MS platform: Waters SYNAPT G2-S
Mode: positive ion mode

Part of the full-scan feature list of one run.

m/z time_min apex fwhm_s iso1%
476.148 9.54 1.0e3 4 56
475.648 9.55 1.9e3 10 -
384.564 9.55 1.3e3 5 39
950.288 9.56 2.3e3 8 45
950.287 9.71 9.3e2 5 -
226.216 9.72 9.6e2 7 -
345.275 9.72 2.0e3 6 -
367.257 9.72 1.5e3 4 -
476.149 9.72 6.6e2 5 -
950.288 9.75 1.2e3 4 -
475.649 9.80 9.3e2 3 -
511.183 9.80 6.2e2 4 -
366.280 9.84 4.6e3 7 13
344.299 9.84 3.0e3 5 16
1020.357 9.84 1.0e3 4 -
707.565 9.85 2.9e3 4 41
240.232 9.86 3.2e4 10 15
365.277 9.86 2.1e4 7 -
343.295 9.86 1.2e4 6 -
381.251 9.86 9.2e3 9 24
511.190 9.87 1.1e3 1 -
383.250 9.88 1.0e3 4 -
301.285 9.93 8.0e3 6 20
345.276 9.95 7.8e2 2 -
511.187 10.04 1.2e3 11 -
1021.368 10.06 7.4e2 18 -
383.250 10.11 7.0e2 1 -
511.687 10.18 6.4e2 10 -
978.314 10.18 7.4e2 2 -
489.661 10.22 7.9e2 6 62
489.666 10.26 1.2e3 2 41
978.321 10.26 8.7e2 4 52
382.254 10.28 1.2e3 6 -
1021.366 10.28 1.0e3 12 -
978.329 10.34 7.2e2 3 -
511.685 10.35 7.1e2 7 -
382.255 10.36 1.6e3 3 -
285.290 10.37 9.0e2 7 -
111.092 10.38 5.9e2 1 -
301.285 10.38 3.6e3 21 -
502.670 10.41 1.7e3 5 49
230.248 10.41 7.7e2 11 -
1004.334 10.42 1.2e3 6 39
503.171 10.44 7.3e2 6 -
279.232 10.50 6.0e2 5 -
511.687 10.52 7.0e2 10 -
768.129 10.53 9.9e2 3 45
541.269 10.63 8.4e2 5 -
311.126 10.64 1.0e3 4 -
383.268 10.64 6.3e2 5 -
1032.350 10.66 8.7e2 3 -
511.689 10.66 7.8e2 4 -
1052.333 10.67 7.9e2 2 35
515.678 10.67 4.5e3 7 47
1030.351 10.68 4.2e3 7 52
511.188 10.68 1.8e3 14 -
516.681 10.69 9.4e2 6 -
371.327 10.75 5.2e3 7 24
393.309 10.75 8.2e3 7 25
268.264 10.75 8.8e3 7 19
409.283 10.75 4.1e3 10 28
228.268 10.75 9.2e2 4 -
1032.357 10.77 6.5e2 7 -
1031.354 10.80 1.1e3 14 -
508.003 10.81 5.9e2 5 -
511.189 10.84 1.5e3 4 -
329.316 10.85 4.4e3 6 -
288.253 10.85 8.5e2 5 -
330.319 10.87 1.1e3 3 -
603.534 10.90 8.5e2 2 -
372.332 10.91 6.3e2 1 -
385.067 10.92 8.3e2 3 -
603.530 10.96 6.1e2 6 -
503.676 10.98 6.0e2 4 -
1021.383 10.99 7.1e2 3 -
511.686 11.00 7.7e2 3 -
385.066 11.02 7.3e2 1 47
244.227 11.02 1.2e3 3 -
1006.350 11.04 1.7e3 8 42
330.321 11.04 7.5e2 2 -
511.188 11.05 1.7e3 17 -
269.268 11.08 7.3e2 4 -
504.180 11.08 9.2e2 9 46
151.039 11.09 8.2e2 7 -
229.086 11.09 5.7e3 5 20
381.251 11.09 7.7e2 8 -
769.118 11.11 6.0e2 4 39
503.679 11.11 1.9e3 15 -
511.689 11.11 9.6e2 3 -
354.284 11.16 8.7e2 6 -
280.097 11.21 9.4e2 3 -
279.093 11.22 4.6e3 511 -
655.566 11.24 7.5e2 2 -
394.312 11.26 1.0e3 13 25
627.534 11.26 6.8e2 6 -
1031.363 11.26 6.2e2 3 -
603.534 11.28 1.0e3 10 -
329.251 11.28 7.8e2 20 -
381.252 11.29 6.5e2 1 -
504.183 11.29 6.7e2 1 -
630.553 11.30 1.5e3 14 -
280.098 11.30 7.6e2 4 -
410.285 11.30 6.3e2 13 -
504.178 11.31 7.9e2 6 -
1042.347 11.33 6.4e2 8 -
511.694 11.35 6.3e2 2 -
471.320 11.47 9.8e2 11 -
1065.333 11.47 1.0e3 16 -
269.267 11.47 8.6e2 9 -
341.091 11.48 6.8e2 3 -
530.663 11.50 6.6e2 17 -
501.681 11.52 5.9e2 8 -
539.346 11.54 6.7e2 12 -
513.371 11.54 3.5e3 23 36
501.685 11.54 5.9e2 3 -
510.687 11.54 5.7e4 29 45
384.564 11.54 1.3e4 30 13
769.124 11.54 2.6e3 23 31
611.349 11.54 8.6e2 14 -
633.330 11.54 6.8e2 3 -
341.093 11.55 9.3e2 13 -
1024.369 11.55 6.5e2 3 -
512.690 11.56 8.3e2 20 -
591.284 11.56 6.6e2 2 -
1020.367 11.57 7.3e4 27 42
159.059 11.57 8.2e2 7 -
1050.329 11.57 7.8e2 2 36
329.249 11.57 7.1e2 2 -
1059.324 11.57 6.4e2 8 -
240.232 11.57 2.3e3 30 -
593.337 11.57 9.0e2 14 -
375.558 11.57 6.4e2 15 -
1080.302 11.57 6.2e2 9 -
411.303 11.57 3.7e3 26 27
512.189 11.57 3.4e3 26 -
521.676 11.57 1.7e3 8 51
343.295 11.57 9.0e2 10 -
1022.370 11.58 1.1e4 29 28
615.319 11.58 9.6e2 10 -
151.039 11.58 6.0e2 1 -
253.253 11.58 2.3e3 28 -
530.162 11.58 1.3e3 27 -
768.122 11.58 9.1e3 28 -
428.036 11.58 8.5e3 29 14
1042.348 11.58 8.4e3 27 44
508.002 11.58 3.0e3 26 17
1064.330 11.58 2.3e3 22 -
136.062 11.58 1.4e3 26 -
443.205 11.59 1.0e3 7 -
911.559 11.59 8.5e2 7 -
230.090 11.59 7.7e2 11 -
479.275 11.60 2.8e3 10 33
341.266 11.60 1.3e3 10 31
151.097 11.60 7.3e2 8 -
459.179 11.61 1.4e3 9 -
515.346 11.61 1.2e3 7 -
319.284 11.61 8.6e2 9 -
343.300 11.61 7.6e2 6 -
421.223 11.68 6.3e2 10 -
770.122 11.69 1.1e3 14 -
1080.294 11.70 6.4e2 2 -
522.175 11.71 8.3e2 3 -
1024.374 11.72 7.4e2 11 -
354.286 11.72 6.5e2 7 -
523.301 11.72 4.9e3 8 26
385.292 11.72 3.8e3 8 -
604.542 11.72 6.4e2 4 -
521.680 11.73 1.2e3 2 -
1044.359 11.73 9.4e2 2 -
487.231 11.73 6.7e2 13 -
261.127 11.74 1.2e3 28 -
529.660 11.74 2.8e3 23 -
268.263 11.74 1.5e3 13 -
1058.322 11.75 1.3e3 12 -
539.275 11.75 1.0e3 10 19
385.066 11.75 4.0e3 26 40
399.358 11.75 1.6e3 8 32
1058.313 11.75 1.1e3 3 -
410.025 11.75 8.6e2 20 -
401.266 11.75 7.5e2 9 -
363.310 11.76 3.0e3 15 27
296.295 11.76 2.1e3 8 29
503.204 11.76 9.4e2 8 -
386.296 11.77 7.6e2 9 -
408.368 11.77 6.0e2 2 -
1023.371 11.78 2.7e3 8 -
1044.365 11.78 7.4e2 5 -
1030.353 11.78 6.9e2 10 -
595.319 11.78 6.2e2 6 -
429.318 11.81 3.2e3 9 19
567.327 11.81 3.0e3 8 31
424.363 11.81 1.1e3 12 23
445.292 11.81 8.4e2 6 -
407.336 11.81 2.6e3 8 22
412.307 11.81 9.1e2 7 -
1065.349 11.81 6.4e2 4 -
522.178 11.84 6.9e2 10 -
473.342 11.85 1.5e3 2 46
611.353 11.85 1.3e3 12 -
1065.332 11.85 1.1e3 11 43
